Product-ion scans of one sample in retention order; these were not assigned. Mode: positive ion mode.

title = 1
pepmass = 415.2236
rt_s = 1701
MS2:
[297.279,7%]
[284.264,7%]
[283.261,11%]
[135.079,27%]
[129.091,6%]
[120.092,11%]
[119.086,100%]
[117.069,9%]
[107.084,12%]
[91.053,11%]
$$$$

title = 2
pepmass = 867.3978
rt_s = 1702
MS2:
[863.515,3%]
[456.166,3%]
[455.171,11%]
[454.170,29%]
[453.168,100%]
[437.191,5%]
[309.163,2%]
[266.956,2%]
[226.950,3%]
[158.962,3%]
$$$$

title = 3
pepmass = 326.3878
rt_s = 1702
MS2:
[282.080,15%]
[187.233,20%]
[186.222,100%]
[184.201,45%]
[166.142,14%]
[155.076,15%]
[130.990,14%]
[119.045,15%]
[109.101,15%]
[98.987,15%]
$$$$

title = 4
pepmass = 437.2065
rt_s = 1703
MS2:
[394.835,61%]
[368.081,66%]
[337.141,76%]
[303.123,100%]
[185.084,63%]
[159.102,58%]
[149.101,58%]
[119.086,58%]
[112.072,58%]
[99.080,58%]
$$$$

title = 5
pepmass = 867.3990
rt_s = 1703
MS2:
[758.258,2%]
[752.384,2%]
[456.190,4%]
[456.162,3%]
[455.168,16%]
[454.266,2%]
[454.168,33%]
[453.166,100%]
[437.195,3%]
[329.265,2%]
$$$$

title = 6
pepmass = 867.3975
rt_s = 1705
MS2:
[456.171,3%]
[455.170,9%]
[454.792,3%]
[454.171,29%]
[453.167,100%]
[438.194,5%]
[437.194,10%]
[277.925,2%]
[277.068,3%]
[173.136,2%]
$$$$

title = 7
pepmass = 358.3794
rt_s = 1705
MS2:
[340.359,97%]
[314.344,51%]
[268.905,40%]
[184.073,33%]
[165.060,35%]
[159.117,33%]
[132.057,35%]
[106.087,47%]
[102.092,100%]
[100.080,35%]
$$$$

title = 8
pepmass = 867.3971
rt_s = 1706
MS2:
[749.590,3%]
[456.169,5%]
[455.166,14%]
[454.173,28%]
[453.167,100%]
[438.194,5%]
[437.194,5%]
[430.921,2%]
[278.861,2%]
[226.953,4%]
$$$$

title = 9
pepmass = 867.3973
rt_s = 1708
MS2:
[457.174,3%]
[456.167,7%]
[455.166,18%]
[454.173,39%]
[453.167,100%]
[452.188,3%]
[437.190,12%]
[324.088,3%]
[234.891,3%]
[173.131,3%]
$$$$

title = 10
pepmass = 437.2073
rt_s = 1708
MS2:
[304.128,61%]
[303.119,100%]
[296.293,28%]
[184.074,28%]
[164.990,30%]
[155.066,38%]
[143.120,29%]
[130.067,36%]
[125.022,31%]
[121.014,26%]
$$$$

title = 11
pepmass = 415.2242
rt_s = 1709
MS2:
[297.282,5%]
[284.266,7%]
[283.263,23%]
[171.140,6%]
[135.080,14%]
[133.064,8%]
[129.091,4%]
[120.091,14%]
[119.086,100%]
[107.086,6%]
$$$$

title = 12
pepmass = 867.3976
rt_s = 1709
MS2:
[456.170,4%]
[455.168,12%]
[454.171,21%]
[453.167,100%]
[449.208,2%]
[438.193,3%]
[437.191,6%]
[397.201,2%]
[315.011,2%]
[227.128,3%]
$$$$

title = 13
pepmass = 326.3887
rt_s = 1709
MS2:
[324.327,15%]
[250.263,9%]
[188.226,8%]
[187.223,29%]
[186.221,100%]
[185.211,14%]
[184.206,20%]
[150.059,9%]
[139.096,10%]
[98.991,13%]
$$$$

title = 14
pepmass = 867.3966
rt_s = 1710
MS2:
[677.158,3%]
[571.326,3%]
[456.169,5%]
[455.164,13%]
[454.169,30%]
[453.168,100%]
[442.856,3%]
[438.199,4%]
[437.193,7%]
[304.018,2%]
$$$$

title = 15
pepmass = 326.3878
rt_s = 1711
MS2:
[270.227,11%]
[257.166,13%]
[187.223,26%]
[186.221,100%]
[184.206,24%]
[184.076,11%]
[182.212,13%]
[132.043,12%]
[122.101,10%]
[72.968,11%]
$$$$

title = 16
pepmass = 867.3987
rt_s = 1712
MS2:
[456.172,3%]
[455.167,16%]
[454.170,33%]
[453.168,100%]
[438.193,3%]
[437.195,8%]
[279.077,2%]
[233.877,3%]
[226.956,4%]
[110.104,2%]
$$$$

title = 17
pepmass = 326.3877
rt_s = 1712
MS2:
[319.953,13%]
[226.117,11%]
[187.225,14%]
[186.222,100%]
[185.877,11%]
[184.204,16%]
[132.050,12%]
[128.012,10%]
[113.044,10%]
[98.984,19%]
$$$$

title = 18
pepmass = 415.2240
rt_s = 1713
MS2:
[283.265,11%]
[267.120,5%]
[136.087,7%]
[135.081,22%]
[129.090,5%]
[120.089,17%]
[119.086,100%]
[111.042,5%]
[107.088,6%]
[92.059,6%]
$$$$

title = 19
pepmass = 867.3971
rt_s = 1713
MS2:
[455.171,13%]
[454.172,28%]
[453.167,100%]
[453.016,3%]
[444.858,3%]
[437.193,8%]
[281.146,2%]
[226.958,2%]
[159.075,3%]
[158.967,2%]
$$$$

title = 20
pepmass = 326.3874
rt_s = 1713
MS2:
[275.201,13%]
[215.016,10%]
[202.869,11%]
[187.225,15%]
[186.221,100%]
[185.200,10%]
[184.207,28%]
[180.154,12%]
[177.114,11%]
[95.962,12%]
$$$$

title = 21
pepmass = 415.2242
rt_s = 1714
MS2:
[267.121,7%]
[219.177,4%]
[171.141,8%]
[149.059,10%]
[135.081,10%]
[133.064,9%]
[120.089,12%]
[119.086,100%]
[117.073,4%]
[107.085,8%]
$$$$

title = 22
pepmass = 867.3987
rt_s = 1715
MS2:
[711.293,3%]
[497.309,3%]
[456.167,5%]
[455.166,17%]
[454.171,32%]
[453.167,100%]
[452.175,3%]
[438.111,3%]
[311.256,4%]
[121.104,3%]
$$$$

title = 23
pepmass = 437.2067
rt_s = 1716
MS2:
[384.884,20%]
[371.182,17%]
[345.836,18%]
[304.128,41%]
[303.120,100%]
[275.092,17%]
[265.947,20%]
[235.037,30%]
[126.099,17%]
[122.108,29%]
$$$$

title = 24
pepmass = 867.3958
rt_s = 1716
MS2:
[456.203,2%]
[456.169,3%]
[455.169,21%]
[454.171,41%]
[453.167,100%]
[451.673,3%]
[419.231,2%]
[238.218,3%]
[146.142,2%]
[125.003,2%]
$$$$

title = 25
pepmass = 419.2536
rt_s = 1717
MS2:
[370.217,62%]
[194.042,62%]
[184.072,70%]
[173.000,68%]
[166.104,58%]
[120.090,100%]
[119.088,98%]
[118.073,62%]
[103.057,68%]
[91.057,62%]
$$$$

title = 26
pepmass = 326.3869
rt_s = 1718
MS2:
[308.332,9%]
[187.221,15%]
[186.222,100%]
[184.207,21%]
[166.137,6%]
[160.941,6%]
[142.018,7%]
$$$$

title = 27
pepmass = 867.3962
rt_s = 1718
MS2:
[456.172,5%]
[455.170,16%]
[454.172,22%]
[453.244,2%]
[453.168,100%]
[437.190,6%]
[226.958,3%]
$$$$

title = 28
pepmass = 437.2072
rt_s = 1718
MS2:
[435.201,22%]
[347.269,18%]
[304.129,32%]
[303.120,100%]
[211.101,23%]
[210.019,21%]
[183.036,21%]
[164.994,21%]
[124.998,17%]
[115.085,20%]
$$$$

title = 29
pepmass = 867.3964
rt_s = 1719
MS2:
[469.175,2%]
[456.876,3%]
[456.170,2%]
[455.166,13%]
[454.171,31%]
[453.167,100%]
[438.193,2%]
[437.194,3%]
[316.191,2%]
[311.249,3%]
$$$$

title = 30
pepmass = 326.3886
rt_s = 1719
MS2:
[223.116,12%]
[187.222,26%]
[186.222,100%]
[184.207,17%]
[177.011,10%]
[165.114,10%]
[164.925,10%]
[132.042,11%]
[109.012,12%]
[99.088,12%]
$$$$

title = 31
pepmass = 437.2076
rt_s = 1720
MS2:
[303.119,100%]
[259.100,14%]
[224.056,12%]
[203.042,14%]
[169.071,12%]
[155.073,23%]
[111.091,13%]
[109.099,13%]
[100.020,14%]
[98.983,13%]
$$$$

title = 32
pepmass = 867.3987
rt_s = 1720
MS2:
[728.555,2%]
[457.161,3%]
[456.170,4%]
[455.169,16%]
[454.169,30%]
[453.166,100%]
[437.193,4%]
[311.247,3%]
[306.899,2%]
[168.078,2%]
$$$$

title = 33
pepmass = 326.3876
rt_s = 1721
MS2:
[310.335,14%]
[310.307,12%]
[198.006,21%]
[187.227,18%]
[186.222,100%]
[186.072,12%]
[185.200,12%]
[185.084,14%]
[184.207,29%]
[98.984,20%]
$$$$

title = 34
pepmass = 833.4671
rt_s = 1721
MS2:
[438.197,43%]
[437.313,8%]
[437.193,100%]
[421.265,5%]
[421.141,5%]
[420.237,12%]
[419.256,5%]
[226.956,6%]
[184.070,5%]
[158.959,6%]
$$$$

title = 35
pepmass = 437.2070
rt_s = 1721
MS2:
[435.212,15%]
[337.139,18%]
[304.116,19%]
[303.120,100%]
[275.082,15%]
[259.091,24%]
[201.039,14%]
[184.072,27%]
[159.082,15%]
[116.077,15%]
$$$$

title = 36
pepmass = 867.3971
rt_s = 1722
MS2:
[456.165,3%]
[455.175,11%]
[454.169,29%]
[453.167,100%]
[452.956,2%]
[437.190,2%]
$$$$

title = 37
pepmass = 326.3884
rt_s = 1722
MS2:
[187.227,14%]
[186.222,100%]
[185.011,6%]
[175.109,6%]
[173.793,8%]
[154.201,6%]
[137.930,7%]
[105.073,6%]
[98.984,12%]
[55.026,6%]
$$$$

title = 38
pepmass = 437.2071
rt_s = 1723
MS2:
[344.204,19%]
[304.122,19%]
[303.117,100%]
[288.934,16%]
[235.058,20%]
[177.088,19%]
[155.067,27%]
[146.982,16%]
[121.049,17%]
[118.075,17%]
$$$$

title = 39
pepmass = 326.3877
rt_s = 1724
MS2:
[289.806,9%]
[249.097,11%]
[246.949,9%]
[217.052,9%]
[187.228,9%]
[186.221,100%]
[184.202,18%]
[153.055,9%]
[134.093,9%]
[98.985,9%]
$$$$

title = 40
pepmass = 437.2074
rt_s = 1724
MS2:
[395.203,12%]
[304.124,15%]
[303.120,100%]
[270.280,14%]
[240.096,10%]
[235.047,11%]
[169.053,18%]
[136.090,10%]
[124.011,10%]
[120.972,11%]
$$$$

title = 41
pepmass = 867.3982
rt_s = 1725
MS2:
[456.166,3%]
[455.171,16%]
[454.172,22%]
[453.167,100%]
[437.191,4%]
$$$$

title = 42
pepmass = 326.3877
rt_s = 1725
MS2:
[215.261,12%]
[193.077,11%]
[187.230,33%]
[186.223,100%]
[185.910,13%]
[184.208,25%]
[175.151,14%]
[125.087,11%]
[118.980,11%]
[98.985,11%]
$$$$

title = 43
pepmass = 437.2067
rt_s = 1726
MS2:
[411.041,15%]
[335.124,16%]
[303.119,100%]
[265.075,17%]
[259.096,18%]
[195.032,16%]
[185.013,16%]
[146.981,15%]
[130.154,15%]
[119.084,16%]
$$$$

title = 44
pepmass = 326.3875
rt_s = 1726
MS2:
[282.889,10%]
[282.277,9%]
[214.255,8%]
[205.050,10%]
[198.877,8%]
[186.221,100%]
[186.165,10%]
[184.205,12%]
[183.069,9%]
[177.172,10%]
$$$$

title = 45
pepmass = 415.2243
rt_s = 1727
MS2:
[270.278,8%]
[172.144,4%]
[171.139,20%]
[135.081,12%]
[133.064,8%]
[129.089,4%]
[120.089,10%]
[119.086,100%]
[107.087,10%]
[104.061,4%]
$$$$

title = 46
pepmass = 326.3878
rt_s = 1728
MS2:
[285.000,5%]
[268.269,6%]
[219.060,5%]
[188.221,5%]
[187.224,14%]
[186.221,100%]
[184.207,21%]
[174.967,5%]
[99.857,5%]
[98.987,6%]
$$$$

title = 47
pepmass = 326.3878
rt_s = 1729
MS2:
[211.136,4%]
[197.089,4%]
[188.227,4%]
[187.224,14%]
[186.222,100%]
[186.140,4%]
[184.207,13%]
[184.106,4%]
[145.067,4%]
[98.988,4%]
$$$$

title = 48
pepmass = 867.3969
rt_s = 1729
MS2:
[456.167,4%]
[455.167,13%]
[454.172,26%]
[453.168,100%]
[437.187,3%]
$$$$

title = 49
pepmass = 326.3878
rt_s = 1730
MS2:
[188.235,2%]
[187.226,25%]
[186.221,100%]
[185.204,4%]
[184.204,14%]
[153.094,2%]
[149.993,3%]
[139.131,2%]
[136.106,3%]
[129.040,2%]
$$$$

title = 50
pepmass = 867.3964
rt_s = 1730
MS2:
[456.172,3%]
[455.168,11%]
[454.173,27%]
[453.168,100%]
$$$$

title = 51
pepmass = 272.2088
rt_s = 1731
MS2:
[270.189,43%]
[199.095,15%]
[186.092,24%]
[185.082,28%]
[184.076,41%]
[173.080,21%]
[172.076,46%]
[160.071,38%]
[159.068,100%]
[158.062,15%]
$$$$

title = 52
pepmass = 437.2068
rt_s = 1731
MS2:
[431.941,9%]
[407.180,10%]
[370.956,9%]
[335.115,10%]
[303.121,100%]
[270.279,11%]
[243.094,9%]
[121.101,8%]
[110.067,9%]
[107.084,8%]
$$$$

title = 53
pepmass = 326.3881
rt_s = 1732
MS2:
[324.357,3%]
[310.335,2%]
[270.178,2%]
[187.226,17%]
[186.222,100%]
[184.205,12%]
[174.959,2%]
[162.853,2%]
[127.994,3%]
[102.061,2%]
$$$$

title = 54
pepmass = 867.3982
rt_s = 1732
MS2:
[457.178,3%]
[456.179,3%]
[455.169,12%]
[454.170,34%]
[453.167,100%]
[438.186,2%]
$$$$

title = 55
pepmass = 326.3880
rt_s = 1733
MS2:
[312.173,3%]
[248.953,3%]
[188.232,3%]
[187.951,3%]
[187.224,17%]
[186.222,100%]
[184.208,8%]
[157.073,3%]
[98.987,3%]
$$$$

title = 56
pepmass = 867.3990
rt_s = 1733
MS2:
[456.171,4%]
[455.166,11%]
[454.169,27%]
[453.167,100%]
[437.192,2%]
$$$$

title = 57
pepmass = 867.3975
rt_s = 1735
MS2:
[456.170,4%]
[455.168,10%]
[454.171,29%]
[453.167,100%]
$$$$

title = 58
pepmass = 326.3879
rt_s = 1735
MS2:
[281.213,7%]
[258.072,8%]
[222.997,7%]
[187.222,17%]
[186.223,100%]
[184.205,12%]
[155.014,7%]
[150.054,7%]
[150.022,8%]
[131.001,7%]
$$$$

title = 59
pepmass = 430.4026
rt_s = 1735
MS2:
[312.298,27%]
[311.294,100%]
[297.274,4%]
[136.081,6%]
[135.080,34%]
[133.065,21%]
[129.056,7%]
[119.086,62%]
[115.055,8%]
[107.086,6%]
$$$$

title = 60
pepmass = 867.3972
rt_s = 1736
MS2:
[456.172,3%]
[455.169,11%]
[454.171,27%]
[453.167,100%]
$$$$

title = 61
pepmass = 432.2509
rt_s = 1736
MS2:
[430.382,6%]
[312.297,28%]
[311.294,100%]
[166.040,5%]
[136.085,5%]
[135.080,46%]
[133.065,8%]
[120.088,5%]
[119.085,54%]
[107.084,6%]
$$$$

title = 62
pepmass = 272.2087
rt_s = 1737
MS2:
[270.184,24%]
[213.113,12%]
[199.096,15%]
[186.092,13%]
[185.078,19%]
[184.077,39%]
[173.082,47%]
[172.077,38%]
[160.073,35%]
[159.069,100%]
$$$$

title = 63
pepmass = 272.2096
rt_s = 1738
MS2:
[270.187,26%]
[198.094,9%]
[185.084,16%]
[184.077,23%]
[184.005,8%]
[173.082,9%]
[172.076,34%]
[160.075,18%]
[159.069,100%]
[107.084,9%]
$$$$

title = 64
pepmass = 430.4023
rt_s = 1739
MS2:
[313.297,5%]
[312.297,27%]
[311.295,100%]
[136.082,3%]
[135.081,21%]
[133.065,6%]
[129.055,3%]
[119.085,22%]
[108.086,3%]
[107.087,3%]
$$$$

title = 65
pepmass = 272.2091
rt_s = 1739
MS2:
[270.186,21%]
[200.107,12%]
[186.092,20%]
[185.082,18%]
[184.075,27%]
[173.141,10%]
[173.080,19%]
[172.076,53%]
[160.072,34%]
[159.068,100%]
$$$$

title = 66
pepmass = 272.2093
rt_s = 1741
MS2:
[270.185,18%]
[268.869,8%]
[228.143,8%]
[186.092,16%]
[185.084,23%]
[184.075,34%]
[173.080,21%]
[172.076,56%]
[160.071,41%]
[159.068,100%]
$$$$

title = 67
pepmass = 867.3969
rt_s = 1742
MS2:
[455.171,12%]
[454.171,29%]
[453.168,100%]
$$$$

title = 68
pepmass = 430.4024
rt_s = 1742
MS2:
[313.303,5%]
[312.298,25%]
[311.295,100%]
[136.083,2%]
[135.080,16%]
[133.065,3%]
[119.086,18%]
[111.044,2%]
[107.085,2%]
[105.070,2%]
$$$$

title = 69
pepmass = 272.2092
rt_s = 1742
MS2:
[270.182,31%]
[186.086,26%]
[185.081,30%]
[184.075,39%]
[173.085,24%]
[172.077,75%]
[168.081,12%]
[160.072,32%]
[159.068,100%]
[158.060,13%]
$$$$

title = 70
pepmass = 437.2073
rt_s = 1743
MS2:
[435.343,13%]
[335.133,12%]
[304.181,11%]
[304.124,17%]
[303.122,100%]
[259.089,11%]
[178.108,11%]
[157.063,10%]
[120.088,9%]
[86.119,10%]
$$$$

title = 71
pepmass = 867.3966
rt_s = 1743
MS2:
[456.173,3%]
[455.169,11%]
[454.170,25%]
[453.168,100%]
$$$$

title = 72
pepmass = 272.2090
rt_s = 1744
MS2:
[270.184,21%]
[200.110,9%]
[185.081,23%]
[184.076,28%]
[173.082,22%]
[172.076,39%]
[160.073,11%]
[159.068,100%]
[158.063,12%]
[113.068,7%]
$$$$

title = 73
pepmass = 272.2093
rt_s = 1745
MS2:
[270.188,13%]
[186.090,11%]
[185.085,10%]
[184.075,38%]
[173.080,10%]
[172.075,45%]
[161.077,6%]
[160.071,17%]
[159.068,100%]
[130.068,7%]
$$$$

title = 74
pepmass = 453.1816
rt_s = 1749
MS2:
[436.320,13%]
[312.259,25%]
[311.258,100%]
[237.217,16%]
[219.211,18%]
[149.130,19%]
[123.118,13%]
[121.104,17%]
[109.101,19%]
[95.088,12%]
$$$$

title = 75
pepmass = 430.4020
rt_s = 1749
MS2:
[313.303,4%]
[312.298,20%]
[311.295,100%]
[135.081,6%]
[133.064,3%]
[119.086,12%]
$$$$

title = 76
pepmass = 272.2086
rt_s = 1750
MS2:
[270.186,12%]
[199.093,9%]
[186.094,13%]
[185.081,13%]
[184.075,12%]
[173.081,13%]
[172.076,47%]
[168.084,8%]
[159.069,100%]
[130.066,10%]
$$$$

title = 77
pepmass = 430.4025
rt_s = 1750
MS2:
[313.300,4%]
[312.297,21%]
[311.294,100%]
[135.081,5%]
[119.086,11%]
[107.086,2%]
$$$$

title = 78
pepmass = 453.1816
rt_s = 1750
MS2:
[312.261,19%]
[311.257,100%]
[280.263,11%]
[151.147,10%]
[149.132,14%]
[137.136,13%]
[135.117,15%]
[121.100,11%]
[109.101,10%]
[95.084,12%]
$$$$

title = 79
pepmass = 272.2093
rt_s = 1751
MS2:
[270.188,25%]
[199.095,15%]
[198.088,10%]
[186.093,19%]
[185.082,16%]
[184.075,24%]
[173.084,17%]
[172.076,42%]
[160.071,28%]
[159.068,100%]
$$$$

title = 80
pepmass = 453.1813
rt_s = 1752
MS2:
[312.262,52%]
[311.258,100%]
[280.267,15%]
[135.119,28%]
[125.098,18%]
[123.117,16%]
[121.101,16%]
[109.101,16%]
[107.085,14%]
[104.109,13%]
$$$$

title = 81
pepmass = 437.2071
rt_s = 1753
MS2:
[403.985,10%]
[393.698,9%]
[342.270,10%]
[304.121,15%]
[303.118,100%]
[259.094,9%]
[184.060,10%]
[165.088,14%]
[157.063,9%]
[155.072,11%]
$$$$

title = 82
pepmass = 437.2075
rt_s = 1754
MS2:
[304.123,15%]
[303.120,100%]
[270.208,10%]
[266.112,8%]
[259.093,8%]
[184.986,7%]
[159.078,7%]
[150.098,10%]
[120.158,8%]
[120.089,7%]
$$$$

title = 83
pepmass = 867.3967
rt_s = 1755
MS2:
[456.169,4%]
[455.169,14%]
[454.171,24%]
[453.167,100%]
$$$$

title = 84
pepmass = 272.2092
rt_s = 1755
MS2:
[270.183,19%]
[199.098,10%]
[186.091,17%]
[185.083,18%]
[184.076,23%]
[173.082,10%]
[172.076,50%]
[170.059,11%]
[160.072,19%]
[159.069,100%]
$$$$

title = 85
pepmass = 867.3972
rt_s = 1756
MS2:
[455.168,11%]
[454.171,27%]
[453.167,100%]
[311.259,2%]
$$$$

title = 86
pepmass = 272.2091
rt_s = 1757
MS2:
[270.184,41%]
[199.097,12%]
[186.090,9%]
[185.082,19%]
[184.075,24%]
[173.082,21%]
[172.076,88%]
[168.082,9%]
[160.072,23%]
[159.068,100%]
$$$$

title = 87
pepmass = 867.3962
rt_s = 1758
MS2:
[455.168,10%]
[454.170,25%]
[453.167,100%]
$$$$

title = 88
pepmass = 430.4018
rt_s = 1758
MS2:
[312.298,21%]
[311.295,100%]
[136.084,2%]
[135.080,21%]
[133.064,3%]
[129.054,3%]
[120.088,4%]
[119.086,40%]
[111.043,3%]
[107.085,10%]
$$$$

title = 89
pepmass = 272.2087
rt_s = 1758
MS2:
[270.185,16%]
[198.093,5%]
[186.092,6%]
[185.084,17%]
[184.076,23%]
[173.081,8%]
[172.075,35%]
[168.080,9%]
[160.073,5%]
[159.068,100%]
$$$$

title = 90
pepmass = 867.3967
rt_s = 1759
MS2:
[456.176,4%]
[455.170,12%]
[454.171,27%]
[453.168,100%]
[226.952,2%]
$$$$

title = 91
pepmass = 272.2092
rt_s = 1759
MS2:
[270.184,24%]
[186.090,10%]
[185.082,18%]
[184.077,29%]
[173.082,14%]
[172.076,50%]
[168.081,8%]
[160.075,15%]
[159.068,100%]
[146.061,5%]
$$$$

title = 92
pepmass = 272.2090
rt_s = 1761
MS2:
[270.187,17%]
[186.093,8%]
[185.083,14%]
[184.076,33%]
[173.083,6%]
[172.074,48%]
[168.081,8%]
[160.072,19%]
[159.068,100%]
[145.052,6%]
$$$$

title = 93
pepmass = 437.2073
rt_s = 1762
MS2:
[377.169,11%]
[304.121,12%]
[303.120,100%]
[259.092,12%]
[243.115,11%]
[235.038,10%]
[169.046,16%]
[155.069,12%]
[137.079,10%]
[119.087,10%]
$$$$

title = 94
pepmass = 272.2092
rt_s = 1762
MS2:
[270.184,10%]
[186.088,16%]
[185.082,36%]
[184.076,29%]
[173.083,26%]
[172.076,64%]
[160.073,20%]
[159.068,100%]
[145.058,7%]
[130.066,8%]
$$$$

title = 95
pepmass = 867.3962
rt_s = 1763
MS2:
[456.170,2%]
[455.170,10%]
[454.171,30%]
[453.167,100%]
[437.191,2%]
$$$$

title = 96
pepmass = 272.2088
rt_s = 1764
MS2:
[270.185,15%]
[186.090,19%]
[185.084,21%]
[184.075,28%]
[174.089,6%]
[173.084,19%]
[172.076,58%]
[160.074,20%]
[159.068,100%]
[158.058,5%]
$$$$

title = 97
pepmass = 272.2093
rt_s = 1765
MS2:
[270.185,6%]
[187.092,5%]
[186.090,5%]
[184.076,24%]
[173.080,18%]
[172.075,45%]
[170.060,6%]
[161.075,6%]
[160.075,11%]
[159.068,100%]
$$$$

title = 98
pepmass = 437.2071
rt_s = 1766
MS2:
[407.178,9%]
[335.129,10%]
[304.124,17%]
[303.121,100%]
[157.065,10%]
[156.068,7%]
[155.066,17%]
[146.977,13%]
[139.077,7%]
[120.085,10%]
$$$$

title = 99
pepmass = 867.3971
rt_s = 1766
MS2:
[456.170,3%]
[455.169,10%]
[454.170,29%]
[453.168,100%]
$$$$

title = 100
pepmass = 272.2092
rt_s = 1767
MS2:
[270.183,9%]
[186.090,14%]
[185.084,23%]
[184.076,30%]
[173.083,15%]
[172.076,42%]
[168.080,6%]
[160.073,20%]
[159.068,100%]
[146.060,5%]
$$$$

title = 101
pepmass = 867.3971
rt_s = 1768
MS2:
[456.170,5%]
[455.170,11%]
[454.172,25%]
[453.167,100%]
$$$$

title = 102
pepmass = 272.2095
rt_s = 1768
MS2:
[270.184,11%]
[199.098,6%]
[186.088,12%]
[185.082,17%]
[184.079,11%]
[173.080,19%]
[172.076,23%]
[160.073,18%]
[159.067,100%]
[146.060,5%]
$$$$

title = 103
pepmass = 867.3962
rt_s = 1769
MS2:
[456.170,3%]
[455.171,14%]
[454.170,25%]
[453.168,100%]
$$$$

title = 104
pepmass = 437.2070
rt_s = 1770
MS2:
[435.208,14%]
[335.130,11%]
[304.120,13%]
[303.119,100%]
[259.095,12%]
[236.040,15%]
[235.035,52%]
[155.091,11%]
[155.067,24%]
[146.981,15%]
$$$$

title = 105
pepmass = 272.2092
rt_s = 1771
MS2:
[270.187,9%]
[186.092,10%]
[185.081,21%]
[184.076,31%]
[174.090,5%]
[173.082,17%]
[172.076,31%]
[160.073,21%]
[159.068,100%]
[107.086,6%]
$$$$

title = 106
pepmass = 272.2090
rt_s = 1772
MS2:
[270.186,14%]
[198.092,9%]
[186.091,13%]
[185.083,21%]
[184.075,29%]
[173.081,19%]
[172.076,43%]
[168.079,4%]
[160.072,19%]
[159.067,100%]
$$$$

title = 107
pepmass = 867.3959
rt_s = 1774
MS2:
[456.170,4%]
[455.170,12%]
[454.170,27%]
[453.167,100%]
$$$$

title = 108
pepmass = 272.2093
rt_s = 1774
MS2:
[270.186,21%]
[187.093,6%]
[186.090,21%]
[185.083,35%]
[184.075,39%]
[173.081,17%]
[172.077,56%]
[160.074,22%]
[159.068,100%]
[130.062,7%]
$$$$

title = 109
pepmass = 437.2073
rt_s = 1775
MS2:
[435.203,11%]
[337.133,12%]
[335.120,15%]
[304.126,28%]
[303.119,100%]
[265.082,11%]
[237.054,11%]
[221.054,10%]
[157.063,10%]
[155.067,13%]
$$$$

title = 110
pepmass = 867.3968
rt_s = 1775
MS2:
[456.172,2%]
[455.171,11%]
[454.171,25%]
[453.167,100%]
[437.194,3%]
$$$$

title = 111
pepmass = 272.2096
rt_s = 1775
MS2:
[270.183,28%]
[198.094,6%]
[186.088,13%]
[185.082,25%]
[184.076,37%]
[173.082,18%]
[172.076,59%]
[168.078,7%]
[160.072,18%]
[159.068,100%]
$$$$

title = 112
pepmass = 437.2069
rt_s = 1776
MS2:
[321.138,10%]
[303.122,100%]
[273.072,9%]
[272.330,9%]
[259.097,17%]
[237.048,8%]
[229.080,12%]
[216.935,8%]
[203.031,10%]
[146.988,11%]
$$$$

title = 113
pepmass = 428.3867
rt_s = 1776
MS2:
[369.298,76%]
[311.296,47%]
[285.279,29%]
[267.267,20%]
[144.102,100%]
[135.081,23%]
[133.066,43%]
[119.085,49%]
[107.085,47%]
[95.085,17%]
$$$$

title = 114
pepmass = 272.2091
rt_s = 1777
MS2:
[270.187,16%]
[214.122,6%]
[186.089,12%]
[185.084,18%]
[184.076,32%]
[174.089,4%]
[173.082,18%]
[172.075,52%]
[160.074,19%]
[159.068,100%]
$$$$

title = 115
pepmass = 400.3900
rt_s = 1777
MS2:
[400.388,6%]
[313.298,2%]
[312.298,32%]
[312.128,2%]
[311.294,100%]
[193.110,2%]
[187.112,2%]
[184.073,10%]
[125.000,2%]
[109.101,3%]
$$$$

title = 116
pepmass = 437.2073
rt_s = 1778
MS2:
[385.930,8%]
[368.013,8%]
[304.119,23%]
[303.120,100%]
[184.082,8%]
[169.047,11%]
[157.093,8%]
[143.003,8%]
[120.088,12%]
[119.088,12%]
$$$$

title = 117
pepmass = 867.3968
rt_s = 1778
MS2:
[456.168,2%]
[455.169,14%]
[454.170,32%]
[453.168,100%]
[452.281,4%]
$$$$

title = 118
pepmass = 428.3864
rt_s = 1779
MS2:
[369.295,49%]
[312.298,30%]
[311.294,100%]
[267.264,56%]
[144.101,97%]
[135.078,32%]
[133.064,31%]
[123.118,29%]
[119.086,65%]
[95.087,33%]
$$$$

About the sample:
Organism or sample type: Homo sapiens
Acquired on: maXis
Clinical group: cystic fibrosis
Material: sputum
Method: maXis instrument, HPLC
Data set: CF sputum HPLC CF v non-CF maxis
Tags: Cystic Fibrosis
